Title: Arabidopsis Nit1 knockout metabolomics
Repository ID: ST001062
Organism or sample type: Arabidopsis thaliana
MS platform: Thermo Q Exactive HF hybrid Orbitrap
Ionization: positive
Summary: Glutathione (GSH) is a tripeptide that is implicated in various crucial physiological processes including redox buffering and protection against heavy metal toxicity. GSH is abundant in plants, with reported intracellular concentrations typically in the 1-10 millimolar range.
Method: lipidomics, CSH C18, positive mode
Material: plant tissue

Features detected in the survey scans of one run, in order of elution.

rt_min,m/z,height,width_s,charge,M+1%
5.29,966.6148,3.7e5,2,-,-
5.29,380.2801,3.1e5,9,-,-
5.30,792.5632,8.1e5,7,1,52
5.30,392.7784,3.3e6,3,2,49
5.30,953.5300,2.8e6,2,1,67
5.30,704.5235,2.7e6,2,1,36
5.30,236.1679,2.0e6,15,-,-
5.30,812.6175,1.7e6,2,1,46
5.30,903.5664,1.5e6,7,1,64
5.30,714.5075,1.2e6,3,1,35
5.30,888.5055,1.2e6,2,-,-
5.30,814.5598,1.2e6,4,-,-
5.30,800.6556,1.2e6,3,1,49
5.30,690.5092,1.1e6,2,1,43
5.30,585.4506,1.1e6,3,-,-
5.30,794.5695,9.9e5,2,1,50
5.30,350.2547,9.1e5,11,-,-
5.30,575.5045,8.2e5,2,1,36
5.30,740.5239,7.7e5,2,-,-
5.30,765.6180,7.7e5,7,-,-
5.30,887.4957,7.0e5,3,-,-
5.30,766.6212,6.7e5,4,-,-
5.30,738.5075,5.7e5,2,1,21
5.30,188.0551,5.6e5,14,-,-
5.30,712.4938,5.1e5,2,1,52
5.30,688.4926,5.0e5,4,1,28
5.30,747.6104,5.0e5,2,-,-
5.30,695.4650,4.7e5,3,-,-
5.30,193.1432,4.4e5,3,-,-
5.30,748.6130,4.0e5,5,-,-
5.30,603.5352,3.9e5,2,-,-
5.30,571.4724,3.7e5,3,-,-
5.30,744.6039,3.3e5,2,-,-
5.30,371.2410,3.2e5,7,-,-
5.31,758.5703,3.2e6,4,-,-
5.31,887.5670,2.0e6,4,1,56
5.31,746.5781,8.5e5,3,-,-
5.31,797.5197,4.8e5,5,-,-
5.32,765.5255,2.8e6,4,-,-
5.32,888.6322,1.7e6,2,1,39
5.32,185.6314,1.7e6,3,-,-
5.32,601.5192,1.1e6,3,1,42
5.32,185.6367,1.1e6,3,-,-
5.32,185.8821,7.7e5,2,-,-
5.32,780.5539,5.8e5,4,1,48
5.32,185.8874,5.4e5,2,-,-
5.32,584.4185,4.2e5,5,-,-
5.32,770.4914,3.9e5,5,-,-
5.32,390.7471,3.5e5,2,-,-
5.32,778.5385,3.4e5,3,-,-
5.33,187.0619,8.5e5,10,-,-
5.33,194.1213,3.7e5,14,-,-
5.33,304.2102,3.9e5,3,-,-
5.34,611.4651,1.4e6,4,1,40
5.34,583.4156,9.3e5,5,-,-
5.34,605.5161,6.9e5,3,-,-
5.34,766.5275,5.9e5,3,-,-
5.34,209.0811,5.2e5,7,-,-
5.34,933.5755,5.2e5,3,1,84
5.34,338.3423,3.2e5,3,-,-
5.34,862.0051,3.0e5,5,-,-
5.35,786.6011,2.5e6,2,1,40
5.35,324.2174,2.2e6,10,1,20
5.35,756.5543,1.9e6,4,1,46
5.35,751.5337,1.6e6,3,1,40
5.35,786.5041,1.2e6,3,1,39
5.35,769.4891,1.1e6,6,-,-
5.35,911.4900,1.0e6,3,1,85
5.35,551.4259,7.0e5,4,1,50
5.35,820.5841,6.8e5,3,1,55
5.35,436.3428,6.5e5,8,1,27
5.35,605.5499,6.1e5,2,1,42
5.35,406.7942,5.6e5,4,2,42
5.35,812.5802,5.3e5,3,1,47
5.35,745.5925,4.8e5,4,-,-
5.35,440.4470,4.3e5,3,-,-
5.35,611.5562,4.1e5,6,-,-
5.35,906.5159,3.7e5,2,-,-
5.36,445.3682,5.3e5,5,-,-
5.37,214.0804,1.5e6,7,-,-
5.37,214.1056,4.4e5,7,-,-
5.38,484.4521,5.8e5,3,1,28
5.38,951.6004,3.1e5,2,1,64
5.38,301.1414,3.3e6,7,1,21
5.38,413.2669,9.5e5,7,1,32
5.38,279.1523,4.8e5,8,-,-
5.38,551.5049,3.5e5,3,1,35
5.39,214.0743,5.7e5,14,-,-
5.40,567.4206,2.0e6,4,1,47
5.40,815.5660,1.9e6,3,1,52
5.40,214.1020,1.2e6,14,-,-
5.40,740.5479,1.1e6,3,1,49
5.41,660.5589,3.2e6,3,1,47
5.41,653.4553,1.5e6,2,1,46
5.41,659.5368,1.4e6,2,-,-
5.41,478.3900,5.9e5,8,1,26
5.41,615.4995,3.3e6,3,1,44
5.41,810.6093,2.3e6,3,1,41
5.41,773.5318,2.1e6,3,1,42
5.41,522.5980,1.8e6,4,1,32
5.41,158.1284,9.3e5,3,-,-
5.41,335.2585,8.3e5,2,-,-
5.41,158.1326,6.4e5,3,-,-
5.41,538.5204,5.2e5,3,1,43
5.41,597.4886,3.9e5,3,-,-
5.41,158.3793,3.7e5,3,-,-
5.41,795.5134,3.1e5,2,-,-
5.42,788.6261,1.7e6,3,1,50
5.42,170.0966,3.1e5,7,-,-
5.43,626.5730,3.5e5,3,-,-
5.44,784.5446,2.1e6,4,1,55
5.44,772.0782,7.1e5,2,-,-
5.44,190.3937,3.1e6,3,-,-
5.44,190.3993,1.9e6,3,-,-
5.44,760.9626,5.5e5,3,-,-
5.44,814.6416,5.3e5,5,-,-
5.45,595.5293,8.9e5,3,-,-
5.46,337.2740,3.7e6,3,1,25
5.46,311.2583,3.7e6,3,1,19
5.46,593.5148,3.6e6,3,1,37
5.46,577.5201,2.5e6,3,1,45
5.46,193.1449,1.0e6,3,-,-
5.46,184.0736,1.0e6,3,-,-
5.46,755.5675,7.7e5,3,-,-
5.46,193.1505,6.3e5,3,-,-
5.46,234.1617,5.0e5,3,-,-
5.46,492.4416,3.3e5,3,-,-
5.46,144.8813,3.1e5,3,-,-
5.46,801.6280,7.0e5,3,-,-
5.46,610.5415,5.5e5,3,-,-
5.46,193.3960,4.7e5,2,-,-
5.47,263.2375,3.9e5,3,-,-
5.47,411.3622,3.4e5,3,-,-
5.48,756.5544,1.2e6,4,1,44
5.48,793.5232,7.0e5,3,-,-
5.48,508.5459,3.5e5,3,-,-
5.51,809.5871,2.4e6,3,1,18
5.51,556.5307,1.8e6,3,1,40
5.51,578.5128,4.4e5,2,-,-
5.51,436.3427,3.4e5,7,1,26
5.51,787.5205,3.3e5,2,-,-
5.51,876.5731,3.3e5,2,-,-
5.53,619.5300,6.5e5,3,1,41
5.54,906.5166,5.5e5,3,-,-
5.54,227.1273,3.0e5,3,-,-
5.54,929.5047,2.5e6,3,1,72
5.54,594.5101,1.1e6,3,1,45
5.54,226.8766,4.1e5,3,-,-
5.54,601.5191,3.9e5,3,1,53
5.54,877.5470,3.5e5,4,-,-
5.54,692.5232,3.3e5,3,1,25
5.54,629.2253,3.1e5,3,1,32
5.55,552.4331,2.7e6,4,1,47
5.55,810.6256,1.3e6,2,1,54
5.55,840.6563,7.3e5,4,1,50
5.55,658.5412,5.1e5,3,1,61
5.55,769.4875,4.1e5,3,1,23
5.55,764.5312,4.0e5,4,-,-
5.55,563.4678,3.6e5,2,-,-
5.55,994.6276,3.3e5,3,1,56
5.55,583.4152,3.2e5,6,-,-
5.55,901.5471,3.2e5,3,1,65
5.57,214.0328,3.2e5,3,-,-
5.57,191.0705,4.2e5,4,-,-
5.57,723.5209,4.0e5,3,-,-
5.57,606.5094,3.6e5,2,-,-
5.57,870.0024,3.1e5,6,2,78
5.58,876.5724,8.1e5,4,-,-
5.58,209.0810,7.4e5,6,-,-
5.58,866.5431,4.3e5,2,-,-
5.59,490.4261,2.5e6,3,1,40
5.59,196.6527,2.4e6,3,2,14
5.59,196.9035,1.2e6,3,-,-
5.59,824.5567,5.8e5,4,1,50
5.59,473.3995,5.2e5,3,1,24
5.59,184.0736,4.7e5,3,-,-
5.59,1190.8910,4.1e5,3,-,-
5.59,196.6469,3.6e6,3,2,13
5.59,809.0851,1.9e6,3,1,22
5.59,797.5920,1.7e6,3,2,130
5.59,196.8976,1.6e6,3,-,-
5.59,799.0966,4.1e5,3,-,-
5.60,816.5761,1.5e6,6,1,54
5.61,962.6789,3.3e6,4,1,48
5.61,214.0741,4.7e5,9,-,-
5.62,732.5555,3.9e5,3,1,35
5.63,902.6492,3.2e6,3,1,50
5.63,740.5200,2.7e6,3,1,33
5.63,638.6092,9.9e5,3,1,46
5.63,762.5033,5.1e5,3,-,-
5.63,834.2211,4.6e5,3,1,64
5.63,836.6068,4.6e5,3,-,-
5.63,763.5058,4.1e5,2,-,-
5.63,203.1508,3.6e5,4,-,-
5.63,341.3057,3.6e5,5,-,-
5.63,756.5542,3.3e5,4,-,-
5.64,924.6312,4.3e5,3,1,68
5.64,999.2904,3.9e5,3,1,79
5.64,146.0636,3.8e5,4,-,-
5.65,998.2914,3.4e5,3,-,-
